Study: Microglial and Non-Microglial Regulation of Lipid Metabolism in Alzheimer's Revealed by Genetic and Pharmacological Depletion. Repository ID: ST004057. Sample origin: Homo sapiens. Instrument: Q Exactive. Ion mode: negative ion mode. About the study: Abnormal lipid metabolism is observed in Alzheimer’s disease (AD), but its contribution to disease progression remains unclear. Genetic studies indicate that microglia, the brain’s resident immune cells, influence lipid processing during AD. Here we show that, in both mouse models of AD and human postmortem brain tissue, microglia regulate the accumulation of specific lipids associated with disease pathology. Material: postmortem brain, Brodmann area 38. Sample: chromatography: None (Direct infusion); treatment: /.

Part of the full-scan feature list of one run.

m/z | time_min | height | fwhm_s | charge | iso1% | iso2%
756.376 | 2.35 | 6.5e4 | 6 | - | - | -
766.509 | 2.36 | 9.0e4 | 8 | - | - | -
891.595 | 2.36 | 8.4e4 | 4 | - | - | -
580.958 | 2.36 | 6.9e4 | 8 | - | - | -
588.488 | 2.36 | 6.6e4 | 4 | - | - | -
809.662 | 2.36 | 5.9e4 | 4 | - | - | -
727.368 | 2.36 | 5.2e4 | 6 | - | - | -
897.577 | 2.37 | 8.3e4 | 6 | - | - | -
618.372 | 2.37 | 6.6e4 | 6 | - | - | -
759.933 | 2.37 | 6.5e4 | 5 | - | - | -
792.523 | 2.37 | 6.3e4 | 4 | - | - | -
887.471 | 2.37 | 6.1e4 | 11 | - | - | -
908.529 | 2.37 | 5.3e4 | 10 | - | - | -
826.508 | 2.37 | 5.3e4 | 4 | - | - | -
752.842 | 2.37 | 4.4e4 | 3 | - | - | -
819.578 | 2.38 | 8.8e4 | 8 | - | - | -
875.921 | 2.38 | 7.7e4 | 4 | - | - | -
582.278 | 2.38 | 7.6e4 | 3 | - | - | -
890.592 | 2.38 | 7.2e4 | 4 | - | - | -
673.388 | 2.38 | 7.0e4 | 6 | - | - | -
675.935 | 2.38 | 6.7e4 | 11 | - | - | -
551.184 | 2.38 | 6.1e4 | 7 | - | - | -
812.653 | 2.38 | 6.0e4 | 3 | - | - | -
608.279 | 2.38 | 5.8e4 | 5 | - | - | -
738.953 | 2.38 | 5.6e4 | 9 | - | - | -
781.512 | 2.39 | 9.9e4 | 7 | - | - | -
776.936 | 2.39 | 8.2e4 | 6 | - | - | -
760.543 | 2.39 | 7.8e4 | 10 | - | - | -
749.472 | 2.39 | 7.5e4 | 3 | - | - | -
936.663 | 2.39 | 6.7e4 | 5 | - | - | -
625.938 | 2.39 | 6.7e4 | 14 | - | - | -
825.658 | 2.39 | 6.5e4 | 7 | - | - | -
579.273 | 2.40 | 5.2e4 | 4 | - | - | -
592.860 | 2.42 | 5.2e4 | 3 | - | - | -
973.828 | 2.42 | 5.2e4 | 6 | - | - | -
887.472 | 2.42 | 1.1e5 | 2 | - | - | -
723.489 | 2.43 | 7.2e4 | 10 | - | - | -
822.594 | 2.43 | 6.4e4 | 3 | - | - | -
745.514 | 2.44 | 4.2e4 | 3 | - | - | -
776.502 | 2.45 | 6.7e4 | 4 | - | - | -
858.921 | 2.45 | 5.0e4 | 3 | - | - | -
551.185 | 2.47 | 6.0e4 | 4 | - | - | -
858.651 | 2.48 | 1.1e5 | 8 | - | - | -
749.473 | 2.48 | 1.0e5 | 4 | - | - | -
783.530 | 2.48 | 7.8e4 | 8 | - | - | -
723.510 | 2.48 | 7.6e4 | 16 | - | - | -
809.663 | 2.48 | 6.7e4 | 8 | - | - | -
709.456 | 2.48 | 6.1e4 | 6 | - | - | -
588.488 | 2.48 | 6.0e4 | 9 | - | - | -
825.658 | 2.48 | 5.1e4 | 5 | - | - | -
834.613 | 2.48 | 4.9e4 | 3 | - | - | -
850.515 | 2.48 | 4.7e4 | 4 | - | - | -
781.512 | 2.49 | 9.1e4 | 9 | - | - | -
752.507 | 2.49 | 8.7e4 | 14 | - | - | -
759.495 | 2.49 | 8.1e4 | 5 | - | - | -
794.525 | 2.49 | 8.0e4 | 10 | - | - | -
582.450 | 2.49 | 8.0e4 | 6 | - | - | -
918.826 | 2.49 | 7.4e4 | 10 | - | - | -
899.648 | 2.49 | 7.3e4 | 6 | - | - | -
608.946 | 2.49 | 7.0e4 | 5 | - | - | -
659.379 | 2.49 | 6.9e4 | 7 | - | - | -
558.950 | 2.49 | 6.9e4 | 12 | - | - | -
673.388 | 2.49 | 5.4e4 | 4 | - | - | -
809.930 | 2.49 | 4.3e4 | 4 | - | - | -
746.527 | 2.49 | 8.3e4 | 8 | - | - | -
701.989 | 2.49 | 5.9e4 | 4 | - | - | -
958.913 | 2.49 | 5.7e4 | 6 | - | - | -
585.483 | 2.50 | 7.0e4 | 8 | - | - | -
826.508 | 2.50 | 5.7e4 | 5 | - | - | -
715.500 | 2.50 | 5.2e4 | 3 | - | - | -
592.358 | 2.51 | 1.0e5 | 4 | - | - | -
968.935 | 2.51 | 8.2e4 | 10 | - | - | -
731.499 | 2.51 | 7.9e4 | 11 | - | - | -
595.883 | 2.52 | 1.0e5 | 6 | - | - | -
839.590 | 2.52 | 1.0e5 | 8 | - | - | -
647.459 | 2.52 | 9.8e4 | 5 | - | - | -
700.494 | 2.52 | 8.1e4 | 2 | - | - | -
831.588 | 2.52 | 8.0e4 | 7 | - | - | -
580.358 | 2.53 | 8.3e4 | 7 | - | - | -
618.373 | 2.54 | 9.0e4 | 6 | - | - | -
681.467 | 2.54 | 5.7e4 | 8 | - | - | -
565.277 | 2.54 | 5.3e4 | 7 | - | - | -
864.643 | 2.54 | 4.8e4 | 5 | - | - | -
788.586 | 2.56 | 9.2e4 | 5 | - | - | -
629.485 | 2.56 | 5.9e4 | 6 | - | - | -
651.401 | 2.56 | 5.2e4 | 3 | - | - | -
700.410 | 2.56 | 8.8e4 | 2 | - | - | -
827.675 | 2.56 | 8.6e4 | 2 | - | - | -
766.509 | 2.56 | 8.6e4 | 34 | - | - | -
600.488 | 2.56 | 8.4e4 | 10 | - | - | -
769.527 | 2.56 | 8.1e4 | 5 | - | - | -
624.948 | 2.56 | 7.6e4 | 2 | - | - | -
698.506 | 2.56 | 7.4e4 | 3 | - | - | -
593.231 | 2.56 | 6.8e4 | 4 | - | - | -
876.662 | 2.56 | 6.7e4 | 9 | - | - | -
843.510 | 2.56 | 6.4e4 | 5 | - | - | -
560.449 | 2.56 | 6.3e4 | 5 | - | - | -
625.938 | 2.56 | 6.3e4 | 4 | - | - | -
899.556 | 2.56 | 5.9e4 | 4 | - | - | -
709.364 | 2.57 | 9.4e4 | 13 | - | - | -
